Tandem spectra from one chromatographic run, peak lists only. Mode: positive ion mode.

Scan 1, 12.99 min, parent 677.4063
Product m/z;RA
333.105;54
365.327;44
417.735;57
429.346;44
439.201;98
440.200;55
495.264;653
496.262;219
551.327;999
552.330;196
607.388;817
607.490;65
608.392;391
628.148;44
643.537;53
663.449;506
664.463;138
677.406;197

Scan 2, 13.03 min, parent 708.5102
Product m/z;RA
439.203;107
495.260;651
496.274;110
496.341;61
551.328;857
551.609;67
552.329;231
553.335;61
606.658;60
607.388;999
608.393;458
609.398;200
641.484;116
642.496;72
663.453;913
664.457;517
665.458;195
705.568;60

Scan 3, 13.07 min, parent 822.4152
Product m/z;RA
81.027;120
156.142;125
157.086;116
158.969;109
162.053;116
162.104;113
164.140;147
226.952;123
257.167;134
287.713;111
319.209;111
335.414;123
607.378;108
628.907;121
670.513;97
685.434;999
686.434;567
687.448;151

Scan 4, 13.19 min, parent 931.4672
Product m/z;RA
135.021;151
158.960;172
226.950;332
294.937;131
298.038;167
466.876;170
524.848;131
525.930;143
541.255;220
558.989;148
603.214;294
607.203;196
621.216;196
669.510;275
781.516;189
806.501;143
929.611;134
931.466;999

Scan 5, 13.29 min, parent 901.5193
Product m/z;RA
80.947;107
87.046;118
109.965;106
124.121;86
203.130;103
226.955;197
250.859;97
313.272;129
325.275;999
326.277;113
327.280;91
383.077;91
422.892;89
427.836;96
564.813;89
585.248;86
642.495;102
711.477;83

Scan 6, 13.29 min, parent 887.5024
Product m/z;RA
98.919;122
110.109;139
221.088;151
295.935;132
311.256;874
312.262;186
313.270;132
323.103;127
325.273;999
326.277;288
352.885;165
461.274;165
614.646;134
697.482;231
709.464;132
734.525;179
799.976;200
810.446;134

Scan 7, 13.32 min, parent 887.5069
Product m/z;RA
90.975;125
175.130;145
208.061;112
231.077;134
311.260;999
312.265;290
325.271;488
326.079;165
326.279;152
326.330;116
380.925;158
547.737;132
554.107;123
568.708;129
600.237;149
698.483;116
771.442;134
884.427;116

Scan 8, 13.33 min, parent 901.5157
Product m/z;RA
107.967;117
123.011;113
149.129;133
171.932;143
231.954;115
251.228;104
276.951;102
311.173;119
325.275;999
326.280;426
327.276;117
479.272;166
533.786;102
542.238;115
575.505;152
587.231;107
639.606;102
710.566;115

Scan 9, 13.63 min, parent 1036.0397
Product m/z;RA
115.036;298
252.980;141
288.993;173
368.985;144
409.268;195
480.495;146
788.425;160
800.669;144
823.230;149
827.393;216
835.889;170
842.743;155
860.279;149
943.990;999
945.000;256
983.960;282
1018.670;186
1031.284;152

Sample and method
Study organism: Homo sapiens
MS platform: maXis
Preparation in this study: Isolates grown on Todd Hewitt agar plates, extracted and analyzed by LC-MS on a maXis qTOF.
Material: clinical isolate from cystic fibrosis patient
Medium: Todd Hewitt agar
Dataset: CF Strains Todd Hewitt Agar
Keywords: Cystic fibrosis, bacterial isolates
